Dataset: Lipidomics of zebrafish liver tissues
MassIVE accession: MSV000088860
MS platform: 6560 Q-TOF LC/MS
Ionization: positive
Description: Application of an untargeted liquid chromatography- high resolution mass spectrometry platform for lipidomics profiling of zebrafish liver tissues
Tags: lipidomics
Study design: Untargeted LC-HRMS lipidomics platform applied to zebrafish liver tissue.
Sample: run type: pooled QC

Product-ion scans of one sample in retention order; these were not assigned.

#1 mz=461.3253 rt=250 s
{"mz": [80.0236, 81.0703, 203.0876, 209.1149, 444.3811, 461.3236], "ab": [78, 70, 99, 164, 50, 999]}

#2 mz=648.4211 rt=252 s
{"mz": [73.0633, 181.0833, 184.0726, 262.1765, 310.2242, 373.1412, 373.2127, 407.2356, 519.2485, 547.3467, 590.3232, 648.4214], "ab": [82, 69, 409, 266, 53, 82, 999, 91, 87, 154, 124, 184]}

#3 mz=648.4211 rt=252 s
{"mz": [81.0179, 83.0860, 184.0713, 253.2144, 281.0431, 299.1922, 507.3710, 565.4137, 587.9426, 630.3739, 630.4129, 631.8428, 648.4170], "ab": [275, 142, 430, 183, 97, 138, 215, 67, 170, 43, 70, 112, 999]}

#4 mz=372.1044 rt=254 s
{"mz": [87.0449, 266.9935, 267.9999, 268.9726, 282.0508, 356.0681], "ab": [369, 89, 999, 183, 458, 525]}

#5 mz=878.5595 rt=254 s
{"mz": [491.8358, 546.3553, 781.4015, 781.5253, 878.5510], "ab": [70, 82, 44, 74, 999]}

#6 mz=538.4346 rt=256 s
{"mz": [73.0630, 89.0587, 173.0951, 209.1167, 209.1567, 281.1722, 283.2631, 404.2153, 456.2179, 479.2594, 521.3120, 521.4002, 538.4278], "ab": [118, 288, 112, 999, 46, 212, 760, 229, 161, 226, 202, 491, 506]}

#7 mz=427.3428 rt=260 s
{"mz": [61.0276, 213.0933, 309.1318, 335.2860, 336.2860], "ab": [999, 160, 112, 613, 165]}

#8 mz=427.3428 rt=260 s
{"mz": [95.0835, 153.0881, 165.0908, 333.2796, 427.3384], "ab": [67, 54, 279, 133, 999]}

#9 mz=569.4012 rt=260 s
{"mz": [133.0837, 135.0803, 184.9815, 329.1747, 371.2263, 533.3593, 569.3998], "ab": [125, 104, 52, 170, 111, 81, 999]}

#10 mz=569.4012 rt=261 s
{"mz": [89.0589, 253.0652, 272.2552, 285.2798, 329.1743, 333.2744, 371.2262, 411.2700, 535.3275, 569.3934], "ab": [199, 154, 271, 278, 37, 165, 119, 211, 181, 999]}

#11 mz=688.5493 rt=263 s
{"mz": [184.0744, 269.1682, 275.8701, 325.2112, 326.2120, 337.3272, 341.1966, 353.2250, 386.3266, 397.2166, 415.0342, 416.0288, 440.3475, 475.0109, 610.3539, 629.3602, 669.4734], "ab": [249, 62, 107, 999, 302, 118, 85, 125, 74, 34, 264, 114, 84, 106, 50, 129, 57]}

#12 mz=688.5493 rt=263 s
{"mz": [251.0902, 325.2098, 326.2104, 353.2743, 355.0719, 357.1464, 365.3045, 375.2232, 386.2242, 474.9923, 477.3244, 629.3636, 671.2632], "ab": [197, 999, 52, 109, 38, 48, 61, 93, 101, 126, 77, 46, 66]}

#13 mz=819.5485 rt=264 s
{"mz": [133.0845, 437.2080, 501.2696, 518.1937, 558.3033, 617.4321, 635.4315, 664.5755, 686.5550, 703.5621, 721.5700, 739.5856, 740.5861, 802.3585], "ab": [74, 32, 41, 39, 71, 69, 98, 30, 41, 44, 138, 999, 135, 33]}

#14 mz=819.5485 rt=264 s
{"mz": [703.5580, 704.5536, 721.5779, 739.5844, 740.5821, 742.3708, 755.3610], "ab": [54, 32, 118, 999, 356, 60, 35]}

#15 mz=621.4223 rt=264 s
{"mz": [133.0850, 197.0784, 239.1476, 339.1607, 359.1588, 375.2290, 481.3545, 524.8967, 525.8919, 563.3987, 621.4150], "ab": [368, 321, 362, 380, 174, 128, 159, 45, 145, 135, 999]}

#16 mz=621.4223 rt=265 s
{"mz": [140.0645, 319.1862, 365.1508, 405.2598, 481.3483, 525.8932, 604.4841, 621.4175], "ab": [110, 193, 159, 124, 205, 53, 83, 999]}

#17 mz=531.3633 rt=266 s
{"mz": [175.0336, 195.0966, 207.0626, 347.3141, 385.1649, 397.2359, 415.1924, 425.2102, 449.3083, 470.2618, 516.0693, 531.3696], "ab": [394, 70, 854, 254, 183, 139, 256, 281, 97, 228, 311, 999]}

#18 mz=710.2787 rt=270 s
{"mz": [83.0853, 100.1123, 135.0605, 161.1125, 185.0742, 221.1315, 313.2151, 325.2123, 362.3015, 383.1625, 433.2137], "ab": [50, 999, 32, 156, 35, 54, 55, 229, 65, 56, 131]}

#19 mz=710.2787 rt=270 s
{"mz": [100.1129, 113.0597, 153.0889, 221.1714, 286.1209, 325.1605, 325.2110, 485.2362, 537.0239, 615.1017, 625.8511, 657.5753], "ab": [999, 37, 163, 171, 37, 47, 160, 75, 33, 83, 48, 81]}

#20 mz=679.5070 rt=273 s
{"mz": [69.0444, 151.1510, 209.0787, 309.2027, 351.2255, 402.9320, 465.2874, 508.4013, 515.2191, 573.3185, 591.3273, 598.1599, 612.4414, 645.4692, 652.2252, 663.3611], "ab": [603, 999, 375, 576, 830, 177, 780, 215, 644, 206, 388, 543, 556, 342, 342, 441]}

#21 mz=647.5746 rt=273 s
{"mz": [507.3976, 647.5672], "ab": [86, 999]}

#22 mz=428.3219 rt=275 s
{"mz": [95.0903, 123.1175, 208.9728, 274.1786, 318.2010, 341.0197], "ab": [37, 387, 232, 108, 214, 999]}

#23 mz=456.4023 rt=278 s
{"mz": [85.0287, 105.0683, 109.0986, 119.0844, 231.2123, 289.0984, 345.1595, 401.2220, 401.9197, 424.2169], "ab": [646, 73, 136, 57, 50, 82, 567, 999, 54, 186]}

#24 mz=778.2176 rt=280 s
{"mz": [73.0631, 83.0841, 86.1000, 131.0871, 184.0746, 223.0627, 224.0682, 266.9980, 267.2148, 281.0519, 340.2889, 341.0157, 355.0710, 356.0750, 371.1038, 400.9770, 429.0904, 498.3161, 521.2479, 637.4816, 715.4208, 719.4073], "ab": [269, 415, 140, 361, 159, 480, 79, 164, 158, 655, 79, 252, 999, 188, 462, 80, 146, 66, 94, 103, 191, 237]}

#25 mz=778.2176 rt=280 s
{"mz": [75.0447, 135.1191, 149.0467, 223.0624, 281.0507, 297.0822, 300.0650, 309.1665, 341.0202, 355.0675, 371.1002, 372.1003, 429.0880, 445.1211, 446.1157, 447.0958, 504.1071, 521.1230, 622.3210, 674.1100, 681.7515, 778.2130], "ab": [113, 143, 151, 782, 944, 999, 143, 119, 122, 997, 759, 234, 466, 171, 98, 100, 136, 279, 166, 131, 164, 238]}

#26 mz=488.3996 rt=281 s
{"mz": [63.0613, 72.0561, 87.0442, 205.0431, 314.2795, 345.3102, 347.3369, 407.3010, 427.3614, 453.2224], "ab": [999, 543, 538, 364, 716, 719, 249, 329, 829, 308]}

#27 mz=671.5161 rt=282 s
{"mz": [113.0600, 151.1505, 156.0903, 159.0416, 287.1940, 301.2103, 302.2144, 305.2077, 343.1408, 363.1287, 393.1883, 459.2842], "ab": [134, 294, 172, 100, 200, 999, 300, 114, 106, 141, 109, 61]}

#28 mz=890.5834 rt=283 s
{"mz": [117.0897, 125.0960, 184.0746, 399.2358, 516.3001, 531.0620, 707.4685, 707.5223, 717.1110, 749.4599, 751.4118, 830.5103, 831.5049, 832.4599, 832.6210, 890.5828], "ab": [678, 93, 177, 251, 167, 396, 201, 606, 145, 191, 59, 77, 660, 92, 129, 999]}

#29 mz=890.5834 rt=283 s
{"mz": [301.2105, 339.2885, 707.4541, 831.4509, 831.5047, 890.5876], "ab": [75, 137, 94, 155, 77, 999]}

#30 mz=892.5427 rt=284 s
{"mz": [550.4054, 634.0383, 637.2137, 660.4532, 734.4351, 764.4373, 775.4634, 833.4610, 854.4274, 888.0454, 892.5389], "ab": [140, 199, 154, 200, 24, 111, 141, 152, 166, 117, 999]}

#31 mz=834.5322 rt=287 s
{"mz": [166.0618, 281.1183, 737.5130, 774.3272, 775.4608, 776.4426, 798.5076, 834.5243], "ab": [83, 54, 53, 27, 42, 124, 80, 999]}

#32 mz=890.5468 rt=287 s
{"mz": [86.0945, 89.0576, 327.2280, 329.9296, 342.3384, 461.1966, 499.2513, 689.4510, 690.4622, 705.5182, 707.4532, 707.5280, 813.4246, 831.4582, 831.5099], "ab": [821, 377, 644, 493, 999, 141, 128, 506, 400, 199, 512, 325, 277, 948, 995]}

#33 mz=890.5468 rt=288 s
{"mz": [184.0754, 359.1103, 492.8153, 494.8237, 675.2852, 687.9006, 705.4752, 707.4446, 738.3809, 757.4288, 774.5038, 831.4467], "ab": [414, 213, 243, 289, 999, 743, 119, 244, 128, 415, 177, 349]}

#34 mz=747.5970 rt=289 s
{"mz": [114.0985, 183.0650, 184.0712, 219.1232, 281.0489, 309.2799, 444.3157, 570.3785, 623.0457, 631.4551, 747.5936], "ab": [38, 73, 72, 25, 65, 52, 128, 57, 9, 20, 999]}

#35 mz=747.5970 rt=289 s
{"mz": [73.0642, 263.1251, 295.1516, 357.1479, 389.2023, 476.4064, 574.3600, 617.4749, 665.4755, 690.4167, 730.5540, 747.5891], "ab": [132, 39, 44, 63, 34, 55, 46, 23, 19, 44, 34, 999]}

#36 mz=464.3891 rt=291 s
{"mz": [71.0830, 99.0786, 104.9894, 125.0001, 139.0722, 177.1133, 207.0350, 222.9372, 223.0661, 224.0629, 237.1704, 252.1644, 281.0507, 347.3265, 355.0646, 356.0682, 381.3006, 382.3071, 404.2816, 411.1599, 428.3544, 464.3863], "ab": [148, 394, 107, 252, 145, 86, 75, 117, 155, 140, 203, 226, 337, 283, 318, 444, 88, 291, 66, 183, 83, 999]}

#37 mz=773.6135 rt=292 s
{"mz": [413.2675, 414.2725, 415.2427, 633.4879, 671.4594, 675.5183, 691.4172, 716.5183, 773.6062], "ab": [46, 188, 26, 44, 59, 57, 63, 137, 999]}

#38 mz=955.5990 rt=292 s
{"mz": [491.2351, 582.2513, 871.3671, 887.4788, 955.5886], "ab": [106, 47, 72, 36, 999]}

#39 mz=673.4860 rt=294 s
{"mz": [86.0982, 230.2411, 239.1560, 257.2473, 269.0033, 315.2256, 317.2117, 334.0670, 335.1814, 347.3395, 381.2968, 392.2170, 415.0301, 460.2821, 476.9998, 484.4010, 534.0328, 535.0118, 561.3133, 575.5007, 673.4799], "ab": [237, 255, 51, 171, 150, 999, 108, 113, 95, 100, 212, 171, 127, 73, 50, 145, 92, 54, 54, 62, 546]}

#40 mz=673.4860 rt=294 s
{"mz": [143.0704, 221.1144, 223.0675, 229.2359, 284.0475, 315.2269, 346.3288, 365.2577, 381.2986, 382.2368, 432.0849, 468.3720, 496.3945, 527.2870, 563.0670, 656.5018], "ab": [191, 72, 236, 999, 39, 938, 163, 199, 313, 32, 103, 91, 72, 185, 79, 115]}

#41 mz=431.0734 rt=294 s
{"mz": [69.0710, 73.0464, 139.1456, 167.0671, 175.0800, 209.0741, 231.0597, 266.9980, 283.1101, 326.9658, 327.9655, 343.0168, 415.0383], "ab": [373, 999, 268, 55, 126, 92, 76, 64, 156, 691, 136, 238, 126]}

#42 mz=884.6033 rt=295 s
{"mz": [244.2148, 429.3177, 578.4885, 623.5084, 799.4912, 825.5235, 879.1829], "ab": [656, 999, 327, 366, 210, 838, 333]}

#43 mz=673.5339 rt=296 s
{"mz": [69.0435, 129.0660, 229.2333, 230.2424, 248.2520, 270.2140, 315.1933, 315.2249, 316.2521, 342.2956, 356.2403, 381.2957, 382.3027, 403.2762, 431.0802, 565.0672, 568.2191, 591.1660, 616.0679, 639.0996], "ab": [171, 221, 254, 261, 210, 239, 297, 999, 53, 259, 332, 409, 77, 557, 88, 337, 144, 158, 143, 49]}

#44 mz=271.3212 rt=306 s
{"mz": [83.0760, 94.0732, 109.1016, 164.1500, 200.1488, 215.1700, 229.1842, 271.3195], "ab": [295, 53, 46, 119, 115, 72, 238, 999]}

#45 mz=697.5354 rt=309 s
{"mz": [98.0678, 99.0791, 281.2623, 369.1885, 377.3020, 404.1736, 422.3141, 515.4792, 519.0362, 534.9712, 550.0256], "ab": [999, 614, 398, 755, 950, 378, 142, 720, 183, 233, 322]}

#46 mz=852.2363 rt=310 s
{"mz": [184.0737, 185.0799, 212.1498, 223.0624, 281.0519, 297.0827, 319.1123, 355.0700, 356.0645, 371.0988, 372.1084, 386.2776, 387.2830, 389.1078, 429.0895, 445.1196, 446.1111, 519.1440, 563.0834, 666.4976, 693.5004, 833.5894], "ab": [198, 102, 237, 206, 234, 565, 275, 999, 143, 843, 98, 75, 79, 146, 323, 330, 95, 188, 122, 82, 140, 118]}

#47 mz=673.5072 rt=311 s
{"mz": [73.0271, 82.0738, 85.0656, 93.0676, 105.0665, 143.0696, 223.0662, 261.1421, 308.9710, 327.9655, 328.2013, 342.0176, 347.2811, 415.0296, 416.0485, 417.0413, 425.1982, 535.4218, 549.0298, 583.4365, 673.5023], "ab": [35, 31, 54, 41, 62, 123, 73, 191, 74, 44, 92, 140, 69, 58, 19, 24, 135, 33, 25, 25, 999]}

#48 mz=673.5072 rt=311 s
{"mz": [60.0632, 163.1404, 301.2116, 331.1489, 334.9482, 337.2378, 343.0146, 357.0527, 359.0463, 407.2437, 415.0315, 416.0381, 493.4799, 550.0157, 565.0535, 567.0637, 583.4231, 637.0876, 639.1050, 655.5389, 656.4341, 673.5039], "ab": [48, 88, 92, 23, 22, 56, 55, 24, 40, 44, 58, 111, 49, 155, 63, 27, 30, 38, 40, 136, 55, 999]}

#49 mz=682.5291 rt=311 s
{"mz": [119.0840, 141.1168, 161.1343, 274.2471, 277.1794, 278.1822, 297.2721, 313.2719, 323.2316, 337.2665, 339.2877, 339.3272, 347.2131, 351.2133, 505.2534, 507.3899, 602.3239, 615.4622, 616.4600, 632.4877, 647.4925], "ab": [179, 137, 403, 127, 156, 390, 67, 100, 90, 164, 548, 177, 163, 297, 47, 79, 271, 999, 192, 125, 99]}

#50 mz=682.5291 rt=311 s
{"mz": [125.0951, 165.0872, 277.1782, 336.3239, 341.0154, 383.2403, 428.2481, 493.3875, 505.3879, 601.4525, 615.4586, 616.4589, 647.4863, 648.5012, 682.5294], "ab": [57, 397, 219, 79, 156, 207, 78, 223, 227, 35, 999, 269, 493, 95, 312]}

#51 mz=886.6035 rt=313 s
{"mz": [86.0943, 109.1005, 143.0819, 166.0614, 172.1288, 184.0720, 185.0726, 227.1806, 282.1513, 303.1166, 325.2545, 385.2747, 386.2772, 387.2870, 497.3434, 500.3450, 609.4853, 745.9737, 788.5304, 804.4932, 827.4755, 886.6163], "ab": [190, 311, 103, 235, 88, 999, 163, 76, 60, 97, 83, 445, 259, 701, 218, 196, 62, 73, 206, 89, 183, 515]}

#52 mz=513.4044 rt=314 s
{"mz": [60.0614, 85.1009, 90.0609, 99.0430, 115.0232, 161.0287, 170.9601, 209.0784, 438.2317, 441.8684, 467.0734], "ab": [285, 999, 217, 374, 283, 287, 812, 236, 289, 281, 169]}

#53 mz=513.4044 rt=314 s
{"mz": [89.0059, 115.0198, 133.0872, 143.0155, 211.0973, 221.1896, 239.2003, 291.0897, 328.1975, 329.2106, 347.2226, 390.3481, 454.3860, 495.4205, 513.4115], "ab": [563, 999, 107, 546, 244, 264, 305, 106, 162, 87, 330, 86, 128, 220, 806]}

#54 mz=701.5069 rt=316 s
{"mz": [73.0458, 129.0687, 133.0994, 149.0429, 205.1610, 271.2654, 321.2432, 327.9630, 329.2353, 341.0133, 341.9793, 355.0686, 393.2130, 395.2171, 402.2461, 416.1359, 429.0902, 451.7859, 475.9971, 620.3997, 656.4580, 685.5062], "ab": [214, 151, 127, 308, 145, 288, 182, 167, 195, 229, 195, 999, 122, 167, 974, 317, 213, 403, 135, 228, 236, 175]}

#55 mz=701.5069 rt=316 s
{"mz": [68.0596, 151.0224, 223.0616, 257.1423, 341.0153, 355.0720, 371.1076, 397.2313, 429.0898, 437.2227, 445.1241, 445.1506, 482.3773, 505.0904, 526.4082, 619.3853, 652.4813, 653.1305, 667.1425, 683.5847, 685.5043], "ab": [455, 131, 175, 157, 251, 369, 100, 212, 999, 141, 307, 158, 302, 236, 787, 293, 262, 181, 133, 111, 489]}

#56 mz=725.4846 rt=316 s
{"mz": [131.0896, 137.0563, 184.0731, 343.0145, 365.2058, 372.2866, 390.2646, 423.1816, 508.3337, 540.9384, 657.3479, 667.4501, 725.4756], "ab": [44, 54, 222, 82, 136, 128, 67, 66, 88, 111, 126, 111, 999]}

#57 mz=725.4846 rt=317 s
{"mz": [102.0896, 147.1140, 193.0807, 281.0463, 336.2741, 402.9860, 441.1653, 447.1548, 690.4989, 695.3107, 725.4778], "ab": [101, 101, 70, 61, 56, 58, 126, 46, 40, 96, 999]}

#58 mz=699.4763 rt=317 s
{"mz": [85.1002, 178.9608, 184.0721, 195.1015, 197.1264, 221.0829, 329.2422, 360.3201, 361.3267, 371.2157, 409.2227, 413.3043, 417.0411, 474.9933, 497.4002, 595.1704, 640.3767, 645.3718, 683.3940], "ab": [264, 311, 552, 624, 294, 528, 330, 369, 282, 999, 811, 394, 122, 501, 325, 362, 232, 292, 700]}

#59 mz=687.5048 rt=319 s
{"mz": [103.0726, 155.0103, 211.1307, 221.0837, 311.2488, 329.2409, 355.2572, 359.2601, 371.0995, 407.2561, 489.0544, 503.3034, 536.4430, 550.0555, 569.3604, 579.4756, 638.4846, 670.4962], "ab": [535, 409, 680, 486, 202, 649, 999, 296, 333, 169, 672, 364, 195, 239, 184, 100, 216, 413]}

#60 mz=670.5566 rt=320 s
{"mz": [73.0643, 83.0876, 107.1113, 123.0424, 155.1426, 205.1985, 251.1995, 265.1962, 281.2476, 293.2498, 298.3504, 335.2540, 355.2825, 356.2848, 356.3684, 427.3431, 635.5211, 636.5192], "ab": [297, 61, 80, 120, 321, 184, 82, 110, 438, 126, 130, 104, 999, 288, 108, 52, 593, 101]}

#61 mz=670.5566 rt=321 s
{"mz": [109.0998, 117.0685, 135.1163, 197.0796, 211.0543, 221.0817, 245.2235, 253.1922, 325.2362, 335.2616, 355.2844, 435.0417, 489.0598, 588.2111, 635.5264, 636.4133, 636.5316, 652.4479, 653.4637, 670.5508], "ab": [70, 137, 73, 88, 83, 72, 130, 45, 52, 207, 686, 42, 82, 90, 999, 46, 148, 78, 105, 73]}

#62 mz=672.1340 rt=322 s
{"mz": [137.1288, 147.0607, 221.0850, 223.0633, 224.0653, 297.0839, 335.2534, 341.0150, 353.2683, 355.2827, 356.2935, 357.0458, 360.3246, 415.0376, 549.0254, 550.0179, 623.9000, 636.5261, 637.0910, 637.5326, 638.0917, 655.0971], "ab": [186, 167, 218, 999, 160, 106, 95, 248, 142, 262, 111, 173, 216, 904, 216, 175, 106, 180, 207, 93, 115, 224]}

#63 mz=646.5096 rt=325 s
{"mz": [184.0733, 215.1276, 255.2120, 261.2213, 292.2191, 311.2564, 313.0994, 327.2510, 335.2721, 336.2544, 337.2720, 341.1583, 431.0799, 516.8149, 517.3286, 525.8992, 526.8931, 561.3488, 611.4702, 611.5642, 629.4699], "ab": [345, 426, 230, 564, 208, 213, 224, 449, 398, 189, 999, 306, 208, 781, 345, 606, 562, 151, 230, 193, 176]}
